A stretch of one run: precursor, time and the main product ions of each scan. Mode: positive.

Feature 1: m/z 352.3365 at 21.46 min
{[59.031]=100 [60.033]=29 [73.046]=66 [75.025]=95 [77.019]=16 [77.040]=45 [86.093]=16 [91.056]=29 [99.061]=15 [125.077]=15 [236.133]=29 [251.119]=15 [268.096]=23 [337.161]=15}

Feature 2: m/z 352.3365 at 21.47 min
{[57.034]=10 [59.031]=100 [60.034]=10 [69.070]=9 [71.030]=9 [73.046]=31 [77.041]=24 [93.037]=9 [95.014]=10 [95.082]=10 [123.077]=10 [181.084]=9 [226.098]=9 [283.211]=9}

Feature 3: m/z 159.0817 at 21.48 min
{[57.034]=8 [71.952]=8 [83.033]=9 [84.957]=8 [89.040]=100 [89.080]=5 [90.041]=9 [97.032]=8 [103.052]=16 [107.050]=23 [114.949]=9 [120.952]=8 [135.944]=9 [145.082]=8}

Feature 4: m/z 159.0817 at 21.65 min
{[59.030]=78 [60.030]=10 [84.958]=13 [89.041]=100 [90.043]=37 [93.036]=12 [107.051]=43 [113.031]=13 [115.114]=7 [127.055]=8 [133.096]=7 [142.077]=12 [145.064]=12 [145.905]=12}

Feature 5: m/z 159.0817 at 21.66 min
{[59.032]=100 [59.053]=9 [60.030]=37 [62.989]=20 [71.950]=19 [75.025]=19 [77.040]=30 [86.049]=18 [91.053]=16 [95.030]=11 [97.007]=33 [98.990]=18 [117.061]=18 [128.060]=10}

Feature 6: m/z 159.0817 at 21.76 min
{[56.940]=9 [56.964]=9 [57.933]=4 [59.031]=100 [59.064]=5 [71.951]=9 [72.936]=9 [77.005]=9 [79.055]=10 [89.039]=10 [91.050]=8 [93.037]=20 [128.061]=9 [155.059]=10}

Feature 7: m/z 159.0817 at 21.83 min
{[56.963]=13 [57.016]=13 [59.031]=100 [60.034]=14 [61.008]=7 [72.939]=13 [75.024]=26 [77.041]=51 [77.086]=6 [79.021]=13 [90.046]=13 [96.995]=13 [115.053]=14 [156.189]=6}

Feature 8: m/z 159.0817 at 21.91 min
{[56.942]=22 [59.030]=100 [60.984]=4 [70.993]=6 [71.950]=11 [75.025]=20 [77.041]=11 [78.995]=7 [89.037]=21 [105.066]=11 [107.053]=11 [115.051]=9 [140.946]=11}

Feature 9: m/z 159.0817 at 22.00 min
{[55.933]=8 [58.994]=12 [59.030]=100 [59.063]=5 [60.030]=20 [65.038]=11 [77.044]=11 [79.019]=10 [86.047]=11 [89.037]=11 [95.046]=5 [104.056]=12 [116.947]=11 [127.052]=11}

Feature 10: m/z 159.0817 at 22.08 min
{[59.030]=100 [59.063]=5 [60.033]=21 [61.013]=10 [70.954]=9 [72.936]=21 [77.041]=31 [80.981]=11 [90.944]=4 [93.035]=10 [143.064]=7}

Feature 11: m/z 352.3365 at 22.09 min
{[59.030]=100 [73.047]=73 [76.029]=20 [85.039]=22 [87.062]=18 [91.056]=39 [93.037]=31 [111.077]=17 [119.048]=17 [141.107]=16 [212.117]=16 [225.199]=17 [288.044]=17 [294.137]=16}

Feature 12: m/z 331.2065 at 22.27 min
{[56.965]=92 [84.080]=100 [95.087]=94 [105.067]=92 [108.086]=79 [117.067]=39 [132.115]=37 [147.010]=94 [148.109]=73 [153.978]=91 [158.067]=90 [172.049]=40 [176.104]=91 [298.796]=98}

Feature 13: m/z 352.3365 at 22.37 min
{[57.070]=30 [59.030]=61 [70.067]=16 [73.046]=100 [77.040]=16 [93.037]=15 [94.034]=16 [99.061]=27 [100.065]=16 [127.092]=36 [202.968]=16 [227.217]=16 [259.129]=15 [309.293]=16}

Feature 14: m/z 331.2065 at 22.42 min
{[60.079]=98 [70.980]=97 [79.052]=96 [88.075]=97 [97.037]=100 [110.070]=97 [130.894]=100 [153.019]=44 [155.981]=50 [177.076]=55 [182.997]=26 [210.820]=45 [229.242]=23 [272.093]=43}

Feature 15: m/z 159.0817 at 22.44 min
{[55.933]=5 [59.030]=100 [59.964]=9 [72.937]=12 [75.024]=21 [77.041]=48 [79.019]=22 [81.000]=12 [89.040]=13 [91.053]=16 [95.014]=12 [99.025]=13 [125.037]=10 [129.068]=18}

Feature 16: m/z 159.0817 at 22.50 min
{[55.015]=12 [56.940]=11 [59.031]=81 [72.936]=10 [81.033]=11 [89.041]=100 [89.080]=6 [90.041]=12 [91.037]=11 [95.015]=11 [107.052]=48 [118.072]=12 [128.065]=12 [134.099]=12}

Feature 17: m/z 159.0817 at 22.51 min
{[55.933]=15 [56.964]=51 [59.030]=100 [59.063]=6 [72.936]=41 [77.004]=23 [77.041]=61 [79.022]=20 [85.091]=10 [89.040]=21 [111.048]=20 [128.058]=21 [133.981]=4}

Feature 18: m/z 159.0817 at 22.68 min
{[56.963]=7 [59.030]=100 [59.063]=4 [60.033]=12 [61.009]=13 [65.037]=4 [72.937]=6 [74.989]=7 [78.041]=7 [79.036]=7 [115.051]=6}

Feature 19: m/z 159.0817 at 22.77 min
{[59.031]=64 [59.063]=4 [73.945]=9 [75.025]=25 [77.041]=30 [81.019]=9 [89.041]=100 [89.080]=4 [90.038]=6 [91.052]=10 [91.067]=6 [113.961]=9 [123.078]=9}

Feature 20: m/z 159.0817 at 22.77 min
{[51.021]=10 [52.031]=11 [59.030]=100 [59.073]=8 [61.008]=28 [63.060]=8 [74.936]=7 [77.021]=11 [78.040]=11 [94.038]=11 [99.924]=11 [107.054]=11}

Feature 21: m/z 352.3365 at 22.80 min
{[59.031]=100 [60.031]=7 [71.083]=7 [73.046]=14 [74.048]=7 [77.041]=15 [80.999]=7 [109.066]=7 [121.027]=7 [123.080]=5 [129.102]=7 [145.102]=7 [148.034]=7 [156.090]=7}

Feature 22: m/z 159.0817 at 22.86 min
{[56.965]=11 [59.030]=100 [59.053]=5 [60.034]=11 [75.023]=8 [77.041]=33 [89.040]=63 [96.995]=11 [102.954]=6 [106.072]=12 [107.051]=81 [117.067]=11 [131.082]=11 [147.117]=11}

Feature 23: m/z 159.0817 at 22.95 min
{[56.934]=11 [57.014]=10 [59.030]=100 [59.063]=5 [60.031]=27 [61.010]=18 [65.040]=12 [77.036]=7 [103.055]=11 [107.054]=11}

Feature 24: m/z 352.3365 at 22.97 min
{[57.014]=19 [59.031]=100 [59.064]=5 [59.934]=5 [60.031]=10 [73.046]=29 [75.027]=11 [77.041]=32 [91.056]=10 [93.035]=10 [94.033]=8 [99.059]=4 [112.989]=10 [281.957]=7}

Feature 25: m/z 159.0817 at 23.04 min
{[58.028]=8 [59.031]=100 [59.063]=6 [61.009]=6 [62.988]=8 [71.952]=8 [72.937]=9 [75.025]=32 [77.004]=8 [77.042]=23 [89.042]=8 [96.069]=8 [98.974]=8 [115.052]=14}

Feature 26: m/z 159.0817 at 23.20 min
{[59.031]=44 [60.035]=13 [70.957]=13 [77.040]=13 [84.957]=11 [89.041]=100 [90.039]=10 [91.039]=17 [103.900]=11 [107.051]=25 [108.051]=17 [144.048]=22 [144.092]=12 [159.082]=12}

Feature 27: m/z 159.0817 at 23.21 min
{[55.053]=13 [56.963]=13 [57.014]=13 [57.980]=7 [58.996]=14 [59.029]=100 [60.032]=13 [61.009]=14 [75.026]=13 [77.041]=73 [84.958]=13 [95.051]=13 [99.026]=14 [128.060]=13}

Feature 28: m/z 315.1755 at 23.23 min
{[56.964]=97 [56.985]=4 [84.041]=53 [94.981]=4 [97.060]=32 [102.116]=6 [112.990]=100 [113.035]=4 [113.050]=4 [206.263]=17 [251.805]=44 [252.192]=66}

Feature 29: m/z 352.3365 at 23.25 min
{[59.030]=100 [62.989]=11 [73.046]=24 [75.026]=22 [77.042]=22 [84.082]=11 [91.056]=22 [97.044]=9 [98.034]=7 [99.059]=7 [104.998]=16 [119.045]=10 [123.076]=11 [173.095]=11}

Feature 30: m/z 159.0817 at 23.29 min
{[56.965]=14 [59.030]=63 [84.958]=14 [89.041]=100 [90.042]=52 [90.946]=14 [93.036]=14 [99.026]=15 [107.052]=27 [112.966]=14 [115.051]=16 [119.085]=14 [132.078]=15 [143.083]=15}

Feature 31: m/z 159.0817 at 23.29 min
{[56.963]=10 [57.014]=14 [58.065]=15 [59.031]=100 [59.063]=5 [60.032]=15 [61.008]=7 [72.000]=14 [72.935]=9 [77.041]=83 [98.051]=13 [99.023]=15 [115.051]=9}

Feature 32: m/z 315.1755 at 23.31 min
{[84.027]=29 [91.052]=99 [92.980]=14 [118.039]=92 [120.052]=100 [120.097]=9 [137.824]=19 [155.011]=38 [173.891]=62 [179.032]=15 [237.751]=15 [277.017]=25 [306.845]=96 [306.919]=9}

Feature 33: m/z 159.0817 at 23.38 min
{[55.933]=15 [59.031]=100 [59.063]=5 [61.012]=8 [75.024]=5 [77.020]=4 [77.041]=15 [78.043]=5 [93.037]=7 [99.024]=7 [105.067]=7}

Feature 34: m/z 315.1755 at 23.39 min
{[55.054]=88 [56.963]=36 [91.052]=92 [91.079]=4 [91.092]=4 [97.064]=100 [97.107]=7 [97.120]=8 [133.062]=92 [176.843]=10 [208.074]=50 [280.994]=88 [310.739]=5}

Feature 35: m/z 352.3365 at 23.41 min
{[55.055]=9 [57.014]=9 [59.030]=100 [60.029]=11 [72.936]=8 [73.045]=9 [74.047]=9 [75.024]=5 [93.067]=9 [95.051]=10 [99.049]=5 [99.061]=11 [121.024]=7 [122.969]=7}

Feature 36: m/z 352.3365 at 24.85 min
{[58.066]=9 [59.030]=100 [60.032]=9 [73.045]=11 [75.025]=9 [77.041]=34 [78.042]=10 [82.944]=9 [88.074]=9 [95.050]=8 [99.043]=9 [109.099]=9 [149.098]=9 [180.017]=10}

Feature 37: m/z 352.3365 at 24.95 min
{[59.030]=100 [73.046]=77 [86.104]=10 [87.061]=20 [99.062]=15 [101.077]=20 [111.118]=11 [121.102]=11 [127.093]=18 [149.982]=10 [157.136]=10 [189.126]=11 [213.201]=10 [221.186]=10}

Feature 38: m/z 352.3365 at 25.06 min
{[59.030]=84 [60.031]=24 [69.067]=12 [73.046]=100 [75.025]=24 [77.039]=15 [80.058]=20 [85.046]=19 [85.885]=12 [91.052]=34 [99.061]=42 [109.098]=23 [212.157]=26 [245.933]=12}

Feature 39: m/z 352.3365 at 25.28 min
{[59.031]=100 [60.030]=35 [73.046]=80 [77.041]=30 [79.022]=18 [87.061]=49 [91.055]=24 [93.035]=18 [99.062]=28 [115.092]=32 [147.081]=17 [176.075]=17 [193.122]=18 [257.997]=19}

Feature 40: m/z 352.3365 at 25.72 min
{[59.031]=100 [59.063]=7 [61.008]=6 [61.030]=16 [69.068]=15 [73.049]=15 [77.040]=23 [82.070]=6 [99.063]=8 [111.078]=8 [115.006]=8 [119.083]=7 [151.988]=8 [159.005]=8}

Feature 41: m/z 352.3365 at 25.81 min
{[59.031]=100 [73.046]=57 [75.026]=9 [91.055]=11 [97.100]=15 [99.061]=10 [111.045]=14 [111.057]=12 [114.078]=10 [114.090]=12 [119.090]=10 [129.111]=11 [157.015]=9 [251.070]=9}

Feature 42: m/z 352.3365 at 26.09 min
{[55.056]=6 [56.964]=9 [59.030]=100 [60.030]=6 [71.049]=6 [73.047]=11 [77.041]=11 [83.084]=6 [85.045]=6 [85.064]=6 [87.062]=6 [93.036]=6 [99.043]=6 [135.082]=6}

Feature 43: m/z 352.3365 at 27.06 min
{[59.031]=100 [59.052]=8 [59.063]=7 [60.030]=7 [69.070]=13 [73.047]=12 [75.025]=11 [77.041]=19 [79.020]=6 [81.068]=6 [91.052]=8 [123.025]=6 [123.080]=7 [288.858]=6}

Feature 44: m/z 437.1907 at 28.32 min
{[109.026]=95 [109.072]=7 [109.087]=6 [123.078]=92 [150.101]=98 [150.130]=15 [150.167]=8 [191.064]=63 [245.156]=100 [245.241]=8 [266.191]=37 [335.291]=13 [370.166]=10 [437.185]=86}

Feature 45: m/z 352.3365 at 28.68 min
{[59.030]=66 [73.047]=100 [74.044]=15 [75.026]=15 [86.069]=14 [88.068]=14 [92.062]=15 [95.084]=20 [99.062]=18 [100.063]=25 [115.072]=14 [123.041]=14 [166.003]=14 [265.138]=22}

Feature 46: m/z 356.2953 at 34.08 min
{[57.069]=34 [61.010]=14 [62.989]=100 [69.067]=21 [78.983]=39 [82.071]=14 [87.024]=14 [95.014]=15 [101.041]=49 [102.042]=37 [103.022]=26 [115.055]=24 [119.050]=14 [173.094]=14}

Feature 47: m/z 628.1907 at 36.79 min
{[73.046]=100 [91.056]=25 [207.031]=17 [209.008]=6 [223.061]=26 [266.996]=30 [268.975]=22 [269.978]=8 [281.049]=57 [282.049]=16 [285.009]=6 [340.036]=6 [341.019]=12 [355.068]=29}

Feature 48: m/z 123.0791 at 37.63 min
{[53.037]=19 [55.953]=4 [59.049]=19 [67.053]=18 [78.040]=24 [78.078]=3 [81.043]=17 [92.060]=15 [92.080]=2 [94.060]=18 [94.099]=1 [94.113]=1 [107.071]=15 [123.081]=100}

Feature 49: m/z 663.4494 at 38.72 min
{[57.070]=21 [147.114]=6 [327.076]=10 [383.139]=31 [384.145]=5 [439.200]=63 [440.202]=21 [495.261]=100 [496.265]=33 [497.269]=6 [551.323]=23 [552.325]=7}

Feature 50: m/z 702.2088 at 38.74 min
{[223.062]=27 [281.048]=17 [341.015]=15 [355.066]=41 [356.067]=15 [371.099]=100 [372.097]=30 [373.095]=18 [429.086]=46 [430.087]=26 [445.114]=24 [446.116]=21 [563.499]=60 [564.505]=17}

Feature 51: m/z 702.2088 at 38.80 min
{[223.061]=39 [281.048]=38 [297.080]=24 [298.079]=17 [355.067]=70 [356.066]=15 [371.098]=100 [372.101]=18 [429.086]=47 [430.084]=28 [432.086]=17 [445.116]=39 [563.501]=63 [564.503]=18}

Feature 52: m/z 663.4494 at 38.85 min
{[57.071]=10 [109.100]=6 [327.073]=6 [363.162]=7 [383.138]=23 [439.200]=70 [440.203]=15 [441.176]=4 [495.263]=100 [496.265]=64 [497.266]=6 [551.324]=18}

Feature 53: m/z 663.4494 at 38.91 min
{[57.069]=19 [97.063]=7 [327.075]=8 [353.156]=6 [383.138]=26 [384.141]=7 [439.201]=62 [440.203]=20 [495.262]=100 [496.265]=37 [497.265]=6 [551.327]=19 [552.330]=9}

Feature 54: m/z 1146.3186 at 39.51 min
{[221.081]=12 [281.050]=38 [297.081]=13 [341.015]=30 [343.017]=10 [355.066]=100 [356.068]=36 [357.066]=22 [371.097]=54 [372.101]=22 [429.086]=55 [430.085]=20 [431.083]=19 [445.117]=16}

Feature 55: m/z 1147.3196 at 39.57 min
{[221.082]=25 [282.050]=17 [355.066]=68 [356.068]=28 [357.063]=27 [371.099]=86 [372.099]=41 [373.097]=28 [429.087]=39 [430.086]=38 [431.084]=26 [445.115]=100 [447.116]=45 [503.101]=22}

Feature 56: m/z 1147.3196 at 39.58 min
{[221.081]=24 [281.048]=47 [282.046]=19 [341.013]=32 [342.015]=26 [355.068]=100 [356.067]=76 [357.064]=22 [371.098]=43 [372.098]=49 [373.095]=27 [429.085]=45 [430.087]=39 [431.086]=19}

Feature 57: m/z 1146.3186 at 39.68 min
{[221.083]=15 [223.062]=11 [281.049]=39 [341.015]=43 [355.067]=100 [356.068]=30 [357.067]=20 [371.097]=36 [372.101]=9 [373.097]=10 [429.085]=55 [430.086]=23 [445.115]=22 [503.105]=9}

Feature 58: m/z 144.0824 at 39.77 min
{[51.020]=5 [57.087]=23 [59.964]=23 [60.060]=13 [74.041]=100 [75.025]=90 [75.043]=31 [77.040]=79 [78.045]=46 [115.052]=47 [131.057]=12}

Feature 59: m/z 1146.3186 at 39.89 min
{[221.083]=17 [223.063]=7 [281.048]=23 [282.047]=13 [341.016]=32 [355.066]=100 [356.068]=21 [357.063]=21 [371.097]=36 [372.099]=19 [429.085]=49 [430.087]=23 [431.086]=12 [445.116]=7}

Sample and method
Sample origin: Brachypodium distachyon and Pseudomonas fluorescens
MS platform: 6520 Quadrupole Time-of-Flight LC/MS
Material: plant growth solution
Strain: Bd21 and SBW25
Study: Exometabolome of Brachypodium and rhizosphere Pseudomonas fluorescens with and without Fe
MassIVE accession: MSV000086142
